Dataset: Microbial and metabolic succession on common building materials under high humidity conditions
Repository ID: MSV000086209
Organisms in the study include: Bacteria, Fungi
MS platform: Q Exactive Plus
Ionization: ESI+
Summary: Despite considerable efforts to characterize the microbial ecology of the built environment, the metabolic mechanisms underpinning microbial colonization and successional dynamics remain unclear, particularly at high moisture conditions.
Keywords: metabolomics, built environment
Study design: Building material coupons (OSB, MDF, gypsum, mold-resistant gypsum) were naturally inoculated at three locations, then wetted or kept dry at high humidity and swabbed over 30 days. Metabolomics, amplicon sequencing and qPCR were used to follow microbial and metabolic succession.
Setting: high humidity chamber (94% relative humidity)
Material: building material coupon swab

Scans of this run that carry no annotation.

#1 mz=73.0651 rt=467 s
<peakList>
  <p m_z="73.0652" int="1.00"/>
  <p m_z="63.8022" int="0.08"/>
  <p m_z="56.0501" int="0.15"/>
  <p m_z="55.0549" int="0.13"/>
  <p m_z="54.1726" int="0.10"/>
  <p m_z="53.0858" int="0.08"/>
  <p m_z="51.4979" int="0.08"/>
</peakList>

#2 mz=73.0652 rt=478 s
<peakList>
  <p m_z="73.0653" int="1.00"/>
  <p m_z="65.0389" int="0.08"/>
  <p m_z="56.0501" int="0.15"/>
  <p m_z="55.0549" int="0.15"/>
</peakList>

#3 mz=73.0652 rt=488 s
<peakList>
  <p m_z="73.0651" int="1.00"/>
  <p m_z="53.8718" int="0.11"/>
  <p m_z="52.2457" int="0.10"/>
  <p m_z="51.7046" int="0.11"/>
</peakList>

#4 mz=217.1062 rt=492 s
<peakList>
  <p m_z="217.1047" int="1.00"/>
  <p m_z="199.1331" int="0.09"/>
  <p m_z="173.0804" int="0.86"/>
  <p m_z="156.0735" int="0.04"/>
  <p m_z="155.0697" int="0.91"/>
  <p m_z="137.0960" int="0.04"/>
  <p m_z="129.0543" int="0.06"/>
  <p m_z="111.1168" int="0.42"/>
  <p m_z="111.0438" int="0.54"/>
  <p m_z="109.1010" int="0.19"/>
  <p m_z="101.0600" int="0.09"/>
  <p m_z="95.0859" int="0.05"/>
  <p m_z="89.0598" int="0.18"/>
  <p m_z="83.0495" int="0.22"/>
  <p m_z="81.0704" int="0.04"/>
  <p m_z="69.0703" int="0.74"/>
  <p m_z="67.0545" int="0.08"/>
  <p m_z="55.0548" int="0.06"/>
</peakList>

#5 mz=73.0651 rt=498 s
<peakList>
  <p m_z="73.0652" int="1.00"/>
  <p m_z="56.0501" int="0.17"/>
  <p m_z="51.6104" int="0.10"/>
  <p m_z="50.4419" int="0.09"/>
</peakList>

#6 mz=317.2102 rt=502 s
<peakList>
  <p m_z="317.2079" int="0.80"/>
  <p m_z="299.1999" int="0.27"/>
  <p m_z="271.2048" int="0.51"/>
  <p m_z="271.1691" int="0.28"/>
  <p m_z="253.1947" int="0.61"/>
  <p m_z="211.1477" int="0.31"/>
  <p m_z="165.0544" int="0.27"/>
  <p m_z="161.9803" int="0.28"/>
  <p m_z="149.0960" int="0.37"/>
  <p m_z="145.1010" int="0.32"/>
  <p m_z="133.1010" int="0.29"/>
  <p m_z="133.0646" int="0.34"/>
  <p m_z="123.1166" int="0.47"/>
  <p m_z="121.1011" int="0.30"/>
  <p m_z="109.1013" int="0.27"/>
  <p m_z="107.0490" int="1.00"/>
  <p m_z="99.0443" int="0.34"/>
  <p m_z="95.0858" int="0.30"/>
</peakList>

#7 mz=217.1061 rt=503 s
<peakList>
  <p m_z="217.1050" int="1.00"/>
  <p m_z="199.1335" int="0.03"/>
  <p m_z="173.0802" int="0.73"/>
  <p m_z="163.1477" int="0.04"/>
  <p m_z="155.0699" int="0.73"/>
  <p m_z="129.0550" int="0.03"/>
  <p m_z="111.1168" int="0.44"/>
  <p m_z="111.0439" int="0.47"/>
  <p m_z="109.1010" int="0.03"/>
  <p m_z="107.0857" int="0.04"/>
  <p m_z="101.0598" int="0.13"/>
  <p m_z="95.0858" int="0.04"/>
  <p m_z="89.0600" int="0.16"/>
  <p m_z="85.0649" int="0.03"/>
  <p m_z="83.0497" int="0.15"/>
  <p m_z="69.0704" int="0.67"/>
  <p m_z="67.0548" int="0.03"/>
  <p m_z="55.0548" int="0.11"/>
</peakList>

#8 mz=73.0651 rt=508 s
<peakList>
  <p m_z="73.0652" int="1.00"/>
  <p m_z="60.2623" int="0.08"/>
  <p m_z="58.0270" int="0.07"/>
  <p m_z="56.0501" int="0.09"/>
</peakList>

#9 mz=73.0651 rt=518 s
<peakList>
  <p m_z="73.0654" int="1.00"/>
  <p m_z="66.8921" int="0.12"/>
  <p m_z="56.0502" int="0.17"/>
  <p m_z="54.8377" int="0.12"/>
</peakList>

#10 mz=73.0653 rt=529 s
<peakList>
  <p m_z="73.0656" int="1.00"/>
  <p m_z="62.5684" int="0.12"/>
  <p m_z="61.1334" int="0.12"/>
</peakList>

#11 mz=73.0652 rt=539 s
<peakList>
  <p m_z="73.0652" int="1.00"/>
  <p m_z="69.9253" int="0.10"/>
  <p m_z="63.5019" int="0.12"/>
  <p m_z="56.0501" int="0.12"/>
  <p m_z="55.4333" int="0.12"/>
  <p m_z="55.3263" int="0.12"/>
  <p m_z="55.1986" int="0.09"/>
  <p m_z="51.3097" int="0.09"/>
</peakList>

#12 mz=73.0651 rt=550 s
<peakList>
  <p m_z="73.0654" int="1.00"/>
  <p m_z="58.5824" int="0.09"/>
  <p m_z="56.0502" int="0.18"/>
  <p m_z="51.5003" int="0.09"/>
</peakList>

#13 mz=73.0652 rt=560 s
<peakList>
  <p m_z="73.0653" int="1.00"/>
  <p m_z="59.6745" int="0.11"/>
  <p m_z="56.0500" int="0.11"/>
</peakList>

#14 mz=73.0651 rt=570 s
<peakList>
  <p m_z="73.0652" int="1.00"/>
  <p m_z="56.0505" int="0.16"/>
  <p m_z="55.3404" int="0.17"/>
  <p m_z="52.2160" int="0.17"/>
</peakList>

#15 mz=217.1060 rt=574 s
<peakList>
  <p m_z="217.1047" int="1.00"/>
  <p m_z="199.0969" int="0.04"/>
  <p m_z="184.1465" int="0.03"/>
  <p m_z="181.8083" int="0.03"/>
  <p m_z="173.0804" int="0.66"/>
  <p m_z="155.0699" int="0.65"/>
  <p m_z="148.8119" int="0.03"/>
  <p m_z="129.0837" int="0.03"/>
  <p m_z="129.0542" int="0.03"/>
  <p m_z="111.1169" int="0.13"/>
  <p m_z="111.0439" int="0.32"/>
  <p m_z="101.0600" int="0.11"/>
  <p m_z="89.0599" int="0.06"/>
  <p m_z="83.0860" int="0.03"/>
  <p m_z="83.0497" int="0.12"/>
  <p m_z="69.0704" int="0.33"/>
  <p m_z="55.0549" int="0.04"/>
</peakList>

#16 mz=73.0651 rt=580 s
<peakList>
  <p m_z="73.0652" int="1.00"/>
  <p m_z="66.2657" int="0.17"/>
  <p m_z="64.7202" int="0.17"/>
  <p m_z="59.9113" int="0.15"/>
  <p m_z="57.3508" int="0.17"/>
  <p m_z="57.2821" int="0.17"/>
  <p m_z="55.0547" int="0.20"/>
  <p m_z="53.4188" int="0.19"/>
  <p m_z="51.0237" int="0.18"/>
</peakList>

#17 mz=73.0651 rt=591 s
<peakList>
  <p m_z="73.0652" int="1.00"/>
  <p m_z="67.2986" int="0.12"/>
  <p m_z="62.2735" int="0.10"/>
  <p m_z="56.0502" int="0.11"/>
  <p m_z="52.0957" int="0.09"/>
  <p m_z="51.1282" int="0.09"/>
</peakList>

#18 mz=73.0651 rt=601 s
<peakList>
  <p m_z="73.0652" int="1.00"/>
  <p m_z="56.0501" int="0.16"/>
  <p m_z="55.0549" int="0.17"/>
  <p m_z="52.3517" int="0.17"/>
</peakList>

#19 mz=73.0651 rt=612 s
<peakList>
  <p m_z="73.0652" int="1.00"/>
  <p m_z="71.3000" int="0.13"/>
  <p m_z="68.1925" int="0.15"/>
  <p m_z="53.9879" int="0.14"/>
</peakList>

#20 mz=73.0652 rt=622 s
<peakList>
  <p m_z="73.0654" int="1.00"/>
  <p m_z="63.8562" int="0.14"/>
  <p m_z="59.4843" int="0.13"/>
</peakList>

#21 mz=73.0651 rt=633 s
<peakList>
  <p m_z="73.0653" int="1.00"/>
  <p m_z="68.4946" int="0.21"/>
  <p m_z="60.9828" int="0.19"/>
</peakList>

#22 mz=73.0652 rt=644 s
<peakList>
  <p m_z="73.0653" int="1.00"/>
  <p m_z="56.0502" int="0.21"/>
  <p m_z="53.4157" int="0.16"/>
  <p m_z="51.5234" int="0.17"/>
  <p m_z="50.3275" int="0.15"/>
</peakList>

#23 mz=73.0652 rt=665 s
<peakList>
  <p m_z="73.0652" int="1.00"/>
  <p m_z="56.0502" int="0.20"/>
  <p m_z="52.3131" int="0.16"/>
</peakList>

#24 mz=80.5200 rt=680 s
<peakList>
  <p m_z="72.9709" int="1.00"/>
  <p m_z="63.7770" int="0.92"/>
  <p m_z="56.4317" int="0.90"/>
</peakList>

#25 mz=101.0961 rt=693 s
<peakList>
  <p m_z="74.0967" int="0.19"/>
  <p m_z="59.0610" int="1.00"/>
  <p m_z="58.0658" int="0.15"/>
</peakList>

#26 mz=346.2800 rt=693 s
<peakList>
  <p m_z="305.2320" int="0.13"/>
  <p m_z="304.2289" int="0.73"/>
  <p m_z="287.2218" int="0.08"/>
  <p m_z="286.2185" int="0.52"/>
  <p m_z="230.2115" int="0.05"/>
  <p m_z="117.0728" int="0.28"/>
  <p m_z="93.0368" int="0.28"/>
  <p m_z="75.0265" int="1.00"/>
</peakList>

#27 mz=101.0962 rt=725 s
<peakList>
  <p m_z="77.0402" int="0.11"/>
  <p m_z="74.0967" int="0.26"/>
  <p m_z="59.0609" int="1.00"/>
  <p m_z="58.0657" int="0.21"/>
</peakList>

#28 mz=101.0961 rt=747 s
<peakList>
  <p m_z="98.1582" int="0.15"/>
  <p m_z="74.0968" int="0.29"/>
  <p m_z="72.4570" int="0.14"/>
  <p m_z="64.8221" int="0.17"/>
  <p m_z="60.3482" int="0.14"/>
  <p m_z="59.0610" int="1.00"/>
  <p m_z="58.0656" int="0.28"/>
  <p m_z="57.4569" int="0.13"/>
  <p m_z="56.8846" int="0.12"/>
  <p m_z="53.3703" int="0.12"/>
</peakList>

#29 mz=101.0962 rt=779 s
<peakList>
  <p m_z="74.0969" int="0.27"/>
  <p m_z="59.0610" int="1.00"/>
  <p m_z="58.0658" int="0.13"/>
</peakList>

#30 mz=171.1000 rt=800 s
<peakList>
  <p m_z="171.0990" int="1.00"/>
  <p m_z="89.0711" int="0.34"/>
  <p m_z="72.0448" int="0.12"/>
  <p m_z="69.9744" int="0.07"/>
</peakList>
